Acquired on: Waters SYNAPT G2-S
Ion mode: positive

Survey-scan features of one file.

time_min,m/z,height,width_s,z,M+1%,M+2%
2.40,346.132,1.6e3,34,-,-,-
2.40,141.019,1.1e3,66,-,-,-
2.48,433.149,4.2e3,26,-,-,-
2.48,429.172,4.1e3,38,-,-,-
2.48,255.119,2.6e3,25,-,-,-
2.48,121.102,2.6e3,45,-,-,-
2.48,269.100,2.6e3,33,-,-,-
2.48,465.138,2.5e3,17,-,-,-
2.48,291.120,2.5e3,21,-,-,-
2.48,325.162,2.4e3,46,-,-,-
2.48,189.091,2.2e3,99,-,-,-
2.48,283.152,2.1e3,17,-,-,-
2.48,463.121,1.9e3,25,-,-,-
2.48,251.090,1.8e3,62,-,-,-
2.48,453.137,1.8e3,22,-,-,-
2.54,107.086,3.6e3,43,-,-,-
2.54,109.065,3.2e3,66,-,-,-
2.54,131.086,3.0e3,58,-,-,-
2.54,453.172,3.0e3,33,-,-,-
2.54,487.213,2.6e3,21,-,-,-
2.54,421.110,2.2e3,58,-,-,-
2.54,173.133,2.0e3,70,-,-,-
2.54,218.079,1.7e3,20,-,-,-
2.54,277.069,1.7e3,58,-,-,-
2.62,161.133,1.4e3,75,-,-,-
2.62,175.075,1.1e3,62,-,-,-
2.68,409.110,3.4e3,29,-,-,-
2.68,207.139,3.3e3,20,-,-,-
2.68,201.164,2.5e3,16,-,-,-
2.68,173.097,2.2e3,61,-,-,-
2.68,163.112,2.2e3,41,-,-,-
2.68,189.127,1.8e3,54,-,-,-
2.68,217.123,1.6e3,58,-,-,-
2.68,128.063,1.5e3,58,-,-,-
2.68,279.094,1.1e3,138,-,-,-
2.76,195.087,1.1e3,69,-,-,-
2.82,233.079,3.7e3,29,-,-,-
2.82,445.167,2.8e3,58,-,-,-
2.82,113.987,2.4e3,34,-,-,-
2.88,314.196,8.1e2,25,-,-,-
2.96,123.081,4.1e3,25,-,-,-
2.96,264.122,3.5e3,53,-,-,-
2.96,297.167,3.4e3,29,-,-,-
2.96,297.130,2.8e3,51,-,-,-
2.96,234.082,1.9e3,34,-,-,-
2.96,283.153,1.4e3,45,-,-,-
2.96,371.167,1.4e3,37,-,-,-
2.96,484.150,1.3e3,37,-,-,-
2.96,294.137,1.2e3,41,-,-,-
2.96,299.147,1.1e3,34,-,-,-
3.02,405.116,3.9e3,17,1,21,-
3.02,395.133,3.8e3,20,-,-,-
3.02,201.125,3.7e3,29,-,-,-
3.02,339.142,2.9e3,37,-,-,-
3.02,370.130,2.6e3,61,-,-,-
3.02,339.178,2.1e3,25,-,-,-
3.02,307.152,1.8e3,25,-,-,-
3.02,193.050,1.2e3,20,-,-,-
3.10,247.133,3.4e3,17,-,-,-
3.10,235.095,3.3e3,70,-,-,-
3.10,302.101,2.4e3,20,-,-,-
3.10,252.125,1.5e3,41,-,-,-
3.10,313.112,1.5e3,37,-,-,-
3.10,329.102,1.2e3,25,-,-,-
3.10,357.188,1.1e3,29,-,-,-
3.10,363.179,9.4e2,20,-,-,-
3.10,217.086,9.4e2,33,-,-,-
3.16,147.045,4.2e3,24,-,-,-
3.16,465.171,1.9e3,66,-,-,-
3.16,279.122,1.8e3,57,-,-,-
3.16,353.122,1.3e3,32,-,-,-
3.16,267.158,1.3e3,41,-,-,-
3.16,232.101,1.2e3,37,-,-,-
3.24,253.105,3.5e3,29,-,-,-
3.24,247.095,3.1e3,37,-,-,-
3.24,351.105,2.9e3,29,-,-,-
3.24,293.101,2.9e3,29,-,-,-
3.24,391.137,2.7e3,15,-,-,-
3.24,277.142,2.7e3,24,-,-,-
3.24,245.080,2.1e3,20,-,-,-
3.24,495.185,1.2e3,37,-,-,-
3.24,100.958,7.4e2,54,-,-,-
3.30,409.183,4.0e3,57,-,-,-
3.30,233.154,3.1e3,20,-,-,-
3.30,293.173,2.7e3,17,-,-,-
3.30,333.131,2.6e3,20,-,-,-
3.36,203.070,3.4e3,15,-,-,-
3.36,282.131,2.3e3,24,-,-,-
3.36,288.128,1.9e3,37,-,-,-
3.36,263.127,1.8e3,66,-,-,-
3.36,229.142,1.6e3,25,-,-,-
3.36,219.034,1.2e3,37,-,-,-
3.36,229.086,1.1e3,20,-,-,-
3.36,125.097,9.7e2,54,-,-,-
3.36,269.100,9.6e2,24,-,-,-
3.44,330.137,3.5e3,33,-,-,-
3.44,447.197,3.2e3,29,-,-,-
3.44,265.143,2.5e3,29,-,-,-
3.44,357.150,2.0e3,13,-,-,-
3.44,427.230,1.1e3,24,-,-,-
3.44,301.075,8.3e2,42,-,-,-
3.44,102.014,7.1e2,57,-,-,-
3.44,383.168,6.6e2,25,-,-,-
3.50,321.168,2.9e3,20,-,-,-
3.50,250.113,2.6e3,20,-,-,-
3.50,354.191,2.3e3,12,-,-,-
3.50,507.242,1.0e3,17,-,-,-
3.50,144.081,9.6e2,36,-,-,-
3.50,309.102,8.6e2,29,-,-,-
3.50,411.236,8.5e2,25,-,-,-
3.50,493.168,6.4e2,40,-,-,-
3.58,231.101,3.7e3,20,-,-,-
3.58,165.055,3.5e3,37,-,-,-
3.58,401.142,2.7e3,33,1,31,-
3.58,203.108,2.6e3,22,-,-,-
3.58,221.117,2.0e3,25,-,-,-
3.58,211.062,1.3e3,45,-,-,-
3.58,245.895,6.2e2,40,-,-,-
3.64,167.107,3.2e3,20,-,-,-
3.64,398.150,2.8e3,12,-,-,-
3.64,173.079,2.6e3,17,-,-,-
3.64,399.100,2.5e3,29,-,-,-
3.64,305.099,2.4e3,20,-,-,-
3.64,146.061,2.2e3,29,-,-,-
3.64,477.137,1.9e3,37,-,-,-
3.64,208.944,7.7e2,29,-,-,-
3.64,141.984,4.9e2,33,-,-,-
3.72,354.228,3.4e3,32,-,-,-
3.72,253.142,3.3e3,15,-,-,-
3.72,313.162,3.3e3,20,-,-,-
3.72,259.098,2.1e3,33,-,-,-
3.72,343.139,1.8e3,15,-,-,-
3.72,335.147,1.7e3,49,-,-,-
3.72,341.158,1.6e3,62,-,-,-
3.72,501.173,6.6e2,29,-,-,-
3.78,209.154,4.2e3,24,-,-,-
3.78,217.032,4.1e3,17,-,-,-
3.78,407.168,3.9e3,17,-,-,-
3.78,305.186,3.0e3,29,-,-,-
3.84,465.136,1.8e3,37,-,-,-
3.84,241.142,1.7e3,25,-,-,-
3.84,136.932,9.2e2,66,-,-,-
3.92,271.151,2.4e3,33,-,-,-
3.92,523.253,1.2e3,37,-,-,-
3.92,177.091,5.4e2,36,-,-,-
3.98,263.068,4.2e3,17,-,-,-
3.98,435.198,1.8e3,29,-,-,-
3.98,281.070,1.1e3,25,-,-,-
3.98,191.070,1.0e3,41,-,-,-
3.98,411.128,7.0e2,20,-,-,-
4.06,281.100,3.7e3,17,-,-,-
4.06,233.116,3.3e3,20,-,-,-
4.06,455.189,2.8e3,81,-,-,-
4.06,133.065,1.6e3,24,-,-,-
4.06,489.163,8.0e2,37,-,-,-
4.12,413.142,3.8e3,29,-,-,-
4.12,403.091,3.4e3,45,-,-,-
4.12,237.109,2.0e3,29,-,-,-
4.12,202.067,1.8e3,32,-,-,-
4.12,143.086,1.7e3,17,-,-,-
4.12,227.128,1.5e3,34,-,-,-
4.12,432.126,1.4e3,32,-,-,-
4.12,207.138,9.6e2,42,-,-,-
4.12,165.070,6.4e2,34,-,-,-
4.12,110.976,5.4e2,89,-,-,-
4.20,386.125,3.9e3,32,-,-,-
4.20,310.087,2.9e3,33,-,-,-
4.20,249.148,2.7e3,24,-,-,-
4.20,123.081,2.0e3,29,-,-,-
4.20,136.121,1.8e3,45,-,-,-
4.20,415.144,1.7e3,29,-,-,-
4.20,141.019,1.6e3,54,-,-,-
4.20,435.129,1.5e3,29,-,-,-
4.20,385.185,1.5e3,41,-,-,-
4.20,232.997,1.5e3,69,-,-,-
4.20,132.082,1.1e3,41,-,-,-
4.20,183.117,1.0e3,29,-,-,-
4.20,367.174,8.9e2,29,-,-,-
4.20,281.136,8.1e2,34,-,-,-
4.20,169.102,6.6e2,29,-,-,-
4.26,195.138,3.5e3,34,-,-,-
4.26,177.128,2.8e3,34,-,-,-
4.26,221.078,2.5e3,20,-,-,-
4.26,431.152,1.9e3,20,-,-,-
4.26,269.105,1.7e3,29,-,-,-
4.26,370.108,1.4e3,15,-,-,-
4.32,233.154,2.9e3,15,-,-,-
4.32,387.162,2.7e3,29,1,28,-
4.32,339.178,1.2e3,74,-,-,-
4.32,253.195,6.0e2,37,-,-,-
4.32,195.088,5.4e2,80,-,-,-
4.40,356.243,4.3e3,20,-,-,-
4.40,147.117,3.5e3,17,-,-,-
4.40,175.112,2.9e3,20,-,-,-
4.40,163.076,2.8e3,20,-,-,-
4.40,165.128,2.7e3,33,-,-,-
4.40,372.161,2.5e3,32,-,-,-
4.40,219.138,2.3e3,45,-,-,-
4.40,205.123,2.0e3,45,-,-,-
4.40,201.127,2.0e3,37,-,-,-
